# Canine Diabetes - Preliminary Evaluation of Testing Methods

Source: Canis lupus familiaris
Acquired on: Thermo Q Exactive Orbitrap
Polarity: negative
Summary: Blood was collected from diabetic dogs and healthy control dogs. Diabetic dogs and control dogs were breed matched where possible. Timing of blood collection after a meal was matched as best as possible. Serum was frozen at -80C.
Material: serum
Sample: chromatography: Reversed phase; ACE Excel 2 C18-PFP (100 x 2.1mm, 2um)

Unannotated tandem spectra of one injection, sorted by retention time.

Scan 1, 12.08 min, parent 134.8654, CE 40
MZ 72.991, height 75
MZ 92.080, height 86
MZ 92.086, height 178
MZ 99.112, height 64
MZ 123.055, height 71
MZ 134.866, height 10000

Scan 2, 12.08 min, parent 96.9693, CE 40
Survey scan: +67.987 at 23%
MZ 78.959, height 10000
MZ 96.969, height 1437

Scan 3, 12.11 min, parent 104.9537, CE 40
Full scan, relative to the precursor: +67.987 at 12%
MZ 61.081, height 9950
MZ 68.994, height 8933
MZ 92.084, height 10000

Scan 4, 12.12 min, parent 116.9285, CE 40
MZ 89.014, height 150
MZ 99.926, height 3445
MZ 100.926, height 79
MZ 116.929, height 10000

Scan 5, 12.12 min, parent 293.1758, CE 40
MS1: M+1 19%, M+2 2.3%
MZ 71.013, height 427
MZ 177.092, height 847
MZ 192.115, height 862
MZ 205.123, height 1182
MZ 218.095, height 245
MZ 220.148, height 6309
MZ 221.155, height 10000
MZ 236.106, height 3982
MZ 293.177, height 550

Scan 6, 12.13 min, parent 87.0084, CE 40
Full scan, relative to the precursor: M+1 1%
MZ 65.870, height 617
MZ 87.008, height 10000

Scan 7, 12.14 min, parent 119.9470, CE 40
MZ 61.988, height 10000
MZ 65.014, height 228
MZ 79.038, height 228

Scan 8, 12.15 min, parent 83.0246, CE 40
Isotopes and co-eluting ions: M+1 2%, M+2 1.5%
MZ 54.891, height 79
MZ 58.967, height 76
MZ 66.959, height 155
MZ 68.001, height 125
MZ 83.025, height 10000

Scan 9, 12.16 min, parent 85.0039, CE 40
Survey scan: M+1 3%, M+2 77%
MZ 57.993, height 396
MZ 64.031, height 145
MZ 65.020, height 165
MZ 70.021, height 161
MZ 85.004, height 10000

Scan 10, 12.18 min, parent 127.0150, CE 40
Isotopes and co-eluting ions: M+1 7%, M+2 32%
MZ 82.946, height 4626
MZ 92.081, height 3982
MZ 92.086, height 10000

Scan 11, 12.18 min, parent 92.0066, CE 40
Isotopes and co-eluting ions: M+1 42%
MZ 65.014, height 10000

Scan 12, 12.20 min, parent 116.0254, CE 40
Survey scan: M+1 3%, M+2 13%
MZ 89.014, height 1487
MZ 99.926, height 10000
MZ 116.025, height 2195

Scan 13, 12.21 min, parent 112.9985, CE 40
MZ 68.995, height 10000
MZ 84.990, height 271

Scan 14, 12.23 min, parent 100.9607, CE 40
MZ 73.029, height 343
MZ 100.961, height 10000

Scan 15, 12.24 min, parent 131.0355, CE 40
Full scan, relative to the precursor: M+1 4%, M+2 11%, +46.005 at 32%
MZ 57.030, height 441
MZ 61.988, height 10000
MZ 65.014, height 1763
MZ 73.029, height 514
MZ 85.030, height 482
MZ 89.015, height 684
MZ 122.081, height 445
MZ 131.036, height 1810

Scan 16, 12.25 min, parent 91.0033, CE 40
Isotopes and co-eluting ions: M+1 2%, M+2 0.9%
MZ 51.371, height 10000

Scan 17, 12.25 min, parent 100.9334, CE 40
MZ 55.018, height 503
MZ 57.034, height 498
MZ 59.013, height 575
MZ 73.029, height 1779
MZ 100.933, height 10000

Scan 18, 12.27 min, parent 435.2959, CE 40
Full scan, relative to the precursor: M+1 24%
MZ 52.051, height 3459
MZ 92.085, height 10000
MZ 172.851, height 4351
MZ 197.093, height 3828
MZ 201.032, height 3958
MZ 314.390, height 4307
MZ 321.750, height 4373

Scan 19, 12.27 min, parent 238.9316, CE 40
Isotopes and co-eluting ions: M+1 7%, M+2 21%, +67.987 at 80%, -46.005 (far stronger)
MZ 52.787, height 1957
MZ 71.408, height 2246
MZ 78.258, height 2135
MZ 97.257, height 2234
MZ 102.957, height 10000
MZ 174.130, height 2218
MZ 179.353, height 2335

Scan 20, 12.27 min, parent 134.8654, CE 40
MZ 65.014, height 119
MZ 98.860, height 124
MZ 101.107, height 107
MZ 128.936, height 116
MZ 134.866, height 10000

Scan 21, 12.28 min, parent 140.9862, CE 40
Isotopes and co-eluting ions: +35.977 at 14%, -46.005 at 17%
MZ 72.992, height 7651
MZ 83.025, height 10000
MZ 92.085, height 8101
MZ 97.060, height 5596
MZ 99.057, height 8682
MZ 110.897, height 9238
MZ 112.893, height 6934

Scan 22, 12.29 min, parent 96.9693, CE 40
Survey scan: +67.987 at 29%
MZ 78.959, height 10000
MZ 96.969, height 1414

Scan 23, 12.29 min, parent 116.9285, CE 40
MZ 99.926, height 3530
MZ 100.926, height 114
MZ 116.929, height 10000

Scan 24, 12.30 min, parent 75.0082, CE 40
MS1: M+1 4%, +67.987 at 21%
MZ 52.851, height 303
MZ 60.172, height 277
MZ 75.008, height 10000

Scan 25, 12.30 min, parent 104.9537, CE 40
MZ 57.987, height 6693
MZ 59.453, height 7210
MZ 60.630, height 6458
MZ 65.650, height 7661
MZ 76.959, height 10000

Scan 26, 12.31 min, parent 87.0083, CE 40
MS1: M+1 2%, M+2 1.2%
MZ 53.629, height 725
MZ 59.013, height 805
MZ 59.399, height 726
MZ 72.302, height 674
MZ 72.442, height 763
MZ 87.008, height 10000

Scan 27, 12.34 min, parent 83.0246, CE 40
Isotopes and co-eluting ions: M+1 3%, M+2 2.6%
MZ 58.965, height 75
MZ 66.958, height 118
MZ 68.001, height 117
MZ 83.025, height 10000

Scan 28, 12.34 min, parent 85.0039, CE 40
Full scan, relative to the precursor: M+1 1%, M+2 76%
MZ 57.993, height 561
MZ 66.018, height 128
MZ 85.004, height 10000

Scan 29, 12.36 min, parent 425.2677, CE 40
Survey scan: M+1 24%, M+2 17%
MZ 92.081, height 8218
MZ 92.087, height 10000
MZ 160.102, height 4084
MZ 177.983, height 4360
MZ 223.883, height 3889
MZ 271.726, height 4211

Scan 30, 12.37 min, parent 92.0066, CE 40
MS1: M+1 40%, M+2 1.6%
MZ 65.014, height 10000

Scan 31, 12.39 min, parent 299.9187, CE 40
MZ 51.956, height 6772
MZ 91.913, height 6924
MZ 92.064, height 6577
MZ 205.014, height 10000

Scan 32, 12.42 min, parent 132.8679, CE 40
MZ 65.014, height 130
MZ 69.880, height 134
MZ 79.038, height 136
MZ 81.046, height 119
MZ 92.085, height 224
MZ 97.944, height 119
MZ 106.041, height 161
MZ 132.868, height 10000

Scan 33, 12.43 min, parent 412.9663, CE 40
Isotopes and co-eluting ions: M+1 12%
MZ 64.981, height 4910
MZ 67.065, height 5000
MZ 118.117, height 5034
MZ 118.993, height 7539
MZ 168.989, height 10000
MZ 169.185, height 5259
MZ 178.867, height 5088

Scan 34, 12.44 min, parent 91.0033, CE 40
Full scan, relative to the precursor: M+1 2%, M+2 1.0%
MZ 51.479, height 9513
MZ 65.235, height 8817
MZ 67.870, height 8681
MZ 75.005, height 10000

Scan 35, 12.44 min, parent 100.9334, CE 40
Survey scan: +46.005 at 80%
MZ 55.018, height 173
MZ 57.034, height 160
MZ 59.013, height 268
MZ 73.029, height 659
MZ 100.933, height 10000

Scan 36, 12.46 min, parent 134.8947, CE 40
MZ 99.926, height 484
MZ 134.895, height 10000

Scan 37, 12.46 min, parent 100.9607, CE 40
MZ 59.013, height 163
MZ 73.029, height 378
MZ 83.931, height 91
MZ 99.114, height 68
MZ 100.961, height 10000

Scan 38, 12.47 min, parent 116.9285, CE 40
MZ 99.926, height 3735
MZ 100.926, height 90
MZ 116.929, height 10000

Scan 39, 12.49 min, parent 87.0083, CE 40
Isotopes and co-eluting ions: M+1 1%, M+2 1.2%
MZ 57.770, height 634
MZ 59.879, height 621
MZ 66.420, height 745
MZ 87.008, height 10000

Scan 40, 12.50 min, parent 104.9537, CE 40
MZ 64.019, height 7755
MZ 84.070, height 7351
MZ 92.083, height 10000

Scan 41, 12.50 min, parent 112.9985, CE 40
MZ 68.995, height 10000
MZ 84.990, height 230

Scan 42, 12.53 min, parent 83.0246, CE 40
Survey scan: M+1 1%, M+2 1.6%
MZ 75.086, height 80
MZ 83.025, height 10000

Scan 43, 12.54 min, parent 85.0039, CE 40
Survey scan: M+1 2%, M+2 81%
MZ 57.992, height 241
MZ 85.004, height 10000

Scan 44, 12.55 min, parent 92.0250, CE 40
MZ 65.014, height 10000
MZ 92.025, height 6758

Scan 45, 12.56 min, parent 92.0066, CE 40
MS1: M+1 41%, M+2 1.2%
MZ 65.014, height 10000

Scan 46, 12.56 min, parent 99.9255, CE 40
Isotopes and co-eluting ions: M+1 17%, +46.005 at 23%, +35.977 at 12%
MZ 98.939, height 162
MZ 98.948, height 152
MZ 99.926, height 10000
MZ 100.004, height 2084

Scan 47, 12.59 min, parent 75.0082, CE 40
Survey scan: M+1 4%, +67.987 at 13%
MZ 51.558, height 301
MZ 54.625, height 304
MZ 75.008, height 10000

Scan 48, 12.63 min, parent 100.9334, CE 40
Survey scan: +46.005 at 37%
MZ 59.013, height 145
MZ 71.013, height 75
MZ 73.029, height 365
MZ 92.085, height 106
MZ 100.933, height 10000

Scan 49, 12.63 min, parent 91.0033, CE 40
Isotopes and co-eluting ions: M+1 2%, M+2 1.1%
MZ 50.076, height 10000
MZ 51.170, height 8603
MZ 55.480, height 9563
MZ 62.102, height 8186
MZ 63.435, height 8653
MZ 65.014, height 9863

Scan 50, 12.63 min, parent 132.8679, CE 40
MZ 57.932, height 148
MZ 96.969, height 136
MZ 115.921, height 149
MZ 132.868, height 10000

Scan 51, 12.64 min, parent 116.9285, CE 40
MZ 99.926, height 3477
MZ 100.926, height 92
MZ 116.929, height 10000

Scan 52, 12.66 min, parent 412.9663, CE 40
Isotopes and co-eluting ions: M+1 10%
MZ 63.959, height 1337
MZ 64.083, height 1372
MZ 88.028, height 1628
MZ 92.083, height 2240
MZ 118.993, height 2666
MZ 153.865, height 1560
MZ 168.989, height 10000
MZ 218.985, height 2957
MZ 368.978, height 5903

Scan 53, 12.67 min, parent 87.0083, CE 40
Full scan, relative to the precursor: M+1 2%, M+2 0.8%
MZ 52.765, height 693
MZ 53.250, height 670
MZ 87.008, height 10000

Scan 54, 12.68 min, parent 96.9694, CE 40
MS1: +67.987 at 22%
MZ 78.959, height 10000
MZ 96.969, height 1442

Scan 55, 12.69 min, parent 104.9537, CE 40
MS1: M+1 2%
MZ 85.714, height 7537
MZ 92.084, height 10000
MZ 103.415, height 6974

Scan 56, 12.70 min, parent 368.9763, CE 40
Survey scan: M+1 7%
MZ 57.990, height 2211
MZ 118.993, height 2554
MZ 137.917, height 2010
MZ 151.945, height 2407
MZ 164.928, height 2642
MZ 168.989, height 10000
MZ 184.069, height 2399
MZ 217.901, height 2136
MZ 226.113, height 2449
MZ 280.230, height 2135
MZ 313.091, height 2776
MZ 368.978, height 4509

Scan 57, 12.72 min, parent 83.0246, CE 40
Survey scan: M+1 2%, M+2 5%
MZ 60.133, height 107
MZ 60.212, height 103
MZ 61.518, height 123
MZ 66.459, height 121
MZ 74.253, height 108
MZ 78.400, height 101
MZ 83.025, height 10000

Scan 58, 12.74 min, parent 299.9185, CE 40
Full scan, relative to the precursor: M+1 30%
MZ 57.881, height 5435
MZ 69.403, height 5801
MZ 70.704, height 5347
MZ 75.745, height 5327
MZ 77.357, height 5186
MZ 84.389, height 5166
MZ 99.925, height 10000
MZ 135.934, height 5391

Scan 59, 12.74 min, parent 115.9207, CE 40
MZ 89.015, height 428
MZ 97.931, height 884
MZ 99.926, height 10000
MZ 115.921, height 1190

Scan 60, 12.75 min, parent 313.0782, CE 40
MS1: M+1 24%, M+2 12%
MZ 73.036, height 374
MZ 74.990, height 3899
MZ 91.022, height 10000
MZ 93.001, height 3860
MZ 119.835, height 390
MZ 210.932, height 378
MZ 299.331, height 395

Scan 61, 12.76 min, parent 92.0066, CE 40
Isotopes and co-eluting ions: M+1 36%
MZ 65.014, height 10000

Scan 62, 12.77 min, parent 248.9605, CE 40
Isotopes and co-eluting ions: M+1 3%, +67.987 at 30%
MZ 68.995, height 1448
MZ 79.958, height 1259
MZ 82.869, height 966
MZ 82.874, height 944
MZ 92.086, height 6240
MZ 112.986, height 10000
MZ 151.814, height 1005
MZ 221.757, height 1064

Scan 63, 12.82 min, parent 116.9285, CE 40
MZ 99.926, height 3311
MZ 100.926, height 109
MZ 116.929, height 10000

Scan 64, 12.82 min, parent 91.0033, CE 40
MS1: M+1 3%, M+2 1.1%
MZ 60.948, height 10000

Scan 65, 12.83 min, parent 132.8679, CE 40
MZ 96.970, height 155
MZ 115.921, height 182
MZ 132.868, height 10000

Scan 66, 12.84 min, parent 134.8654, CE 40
MZ 95.015, height 118
MZ 99.926, height 1874
MZ 134.866, height 10000

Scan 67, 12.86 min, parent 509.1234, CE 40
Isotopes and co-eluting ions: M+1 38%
MZ 99.925, height 10000
MZ 204.220, height 4358
MZ 207.755, height 4490
MZ 347.842, height 4878
MZ 433.316, height 6240

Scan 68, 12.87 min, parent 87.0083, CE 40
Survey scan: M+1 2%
MZ 62.577, height 789
MZ 64.751, height 731
MZ 87.008, height 10000

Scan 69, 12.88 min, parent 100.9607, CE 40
MZ 59.013, height 373
MZ 73.029, height 518
MZ 83.930, height 550
MZ 100.961, height 10000

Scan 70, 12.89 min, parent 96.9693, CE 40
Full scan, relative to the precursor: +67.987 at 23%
MZ 78.958, height 10000
MZ 96.969, height 1761

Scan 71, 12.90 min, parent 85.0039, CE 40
MZ 57.993, height 211
MZ 67.960, height 189
MZ 76.005, height 176
MZ 85.004, height 10000

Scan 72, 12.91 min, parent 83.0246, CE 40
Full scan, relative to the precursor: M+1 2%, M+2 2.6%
MZ 65.881, height 79
MZ 68.001, height 185
MZ 83.025, height 10000

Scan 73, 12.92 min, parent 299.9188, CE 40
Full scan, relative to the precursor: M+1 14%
MZ 58.763, height 4587
MZ 84.076, height 4575
MZ 99.925, height 10000
MZ 110.269, height 4983
MZ 116.352, height 4260
MZ 127.785, height 4836
MZ 140.630, height 5200
MZ 187.942, height 6919

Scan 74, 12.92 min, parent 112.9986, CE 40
MZ 68.995, height 10000

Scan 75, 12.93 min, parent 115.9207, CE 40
MZ 89.014, height 382
MZ 92.086, height 502
MZ 97.931, height 679
MZ 99.926, height 10000
MZ 115.921, height 905

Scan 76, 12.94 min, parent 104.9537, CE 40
MZ 91.921, height 8014
MZ 92.496, height 7443
MZ 99.926, height 10000
MZ 100.497, height 6614

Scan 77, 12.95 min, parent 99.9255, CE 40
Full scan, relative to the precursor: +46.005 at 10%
MZ 58.006, height 83
MZ 67.095, height 93
MZ 97.931, height 346
MZ 99.926, height 10000

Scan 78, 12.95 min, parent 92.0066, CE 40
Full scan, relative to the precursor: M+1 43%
MZ 65.014, height 10000

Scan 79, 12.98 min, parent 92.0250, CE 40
MZ 65.014, height 10000
MZ 92.025, height 5967

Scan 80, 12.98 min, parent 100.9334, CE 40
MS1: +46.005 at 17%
MZ 73.029, height 132
MZ 83.931, height 74
MZ 92.082, height 316
MZ 92.088, height 75
MZ 100.933, height 10000

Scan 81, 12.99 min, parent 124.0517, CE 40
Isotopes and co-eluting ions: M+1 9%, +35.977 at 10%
MZ 50.172, height 8927
MZ 73.263, height 8939
MZ 78.521, height 7883
MZ 91.381, height 10000

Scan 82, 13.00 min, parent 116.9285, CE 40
MZ 92.084, height 98
MZ 99.926, height 3479
MZ 100.926, height 132
MZ 116.929, height 10000

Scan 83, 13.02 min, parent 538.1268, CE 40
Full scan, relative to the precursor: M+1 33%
MZ 99.926, height 10000
MZ 118.924, height 3608
MZ 185.906, height 2368
MZ 253.219, height 3118
MZ 379.840, height 2761

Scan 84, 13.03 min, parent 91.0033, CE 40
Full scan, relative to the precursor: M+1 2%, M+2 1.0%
MZ 57.120, height 6084
MZ 57.486, height 6469
MZ 58.691, height 6632
MZ 65.014, height 10000
MZ 71.590, height 5951

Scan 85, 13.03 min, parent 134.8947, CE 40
MZ 99.926, height 651
MZ 134.895, height 10000

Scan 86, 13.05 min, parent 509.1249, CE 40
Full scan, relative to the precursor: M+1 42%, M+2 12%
MZ 99.926, height 10000
MZ 177.903, height 5654
MZ 257.987, height 4341
MZ 509.123, height 5347

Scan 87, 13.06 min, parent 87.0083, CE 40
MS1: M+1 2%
MZ 54.031, height 609
MZ 65.233, height 787
MZ 72.992, height 732
MZ 87.008, height 10000

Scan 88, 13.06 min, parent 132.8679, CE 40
MZ 91.030, height 120
MZ 103.107, height 141
MZ 106.041, height 150
MZ 114.885, height 155
MZ 115.921, height 129
MZ 132.868, height 10000

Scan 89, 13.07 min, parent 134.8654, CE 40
MZ 99.926, height 2401
MZ 134.866, height 10000

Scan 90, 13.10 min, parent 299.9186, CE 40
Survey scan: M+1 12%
MZ 55.898, height 8839
MZ 92.083, height 10000

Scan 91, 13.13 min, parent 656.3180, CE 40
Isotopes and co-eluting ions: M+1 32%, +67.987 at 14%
MZ 92.081, height 2310
MZ 92.087, height 1327
MZ 112.986, height 10000
MZ 115.119, height 405
MZ 340.006, height 524
MZ 380.085, height 634
MZ 394.170, height 447
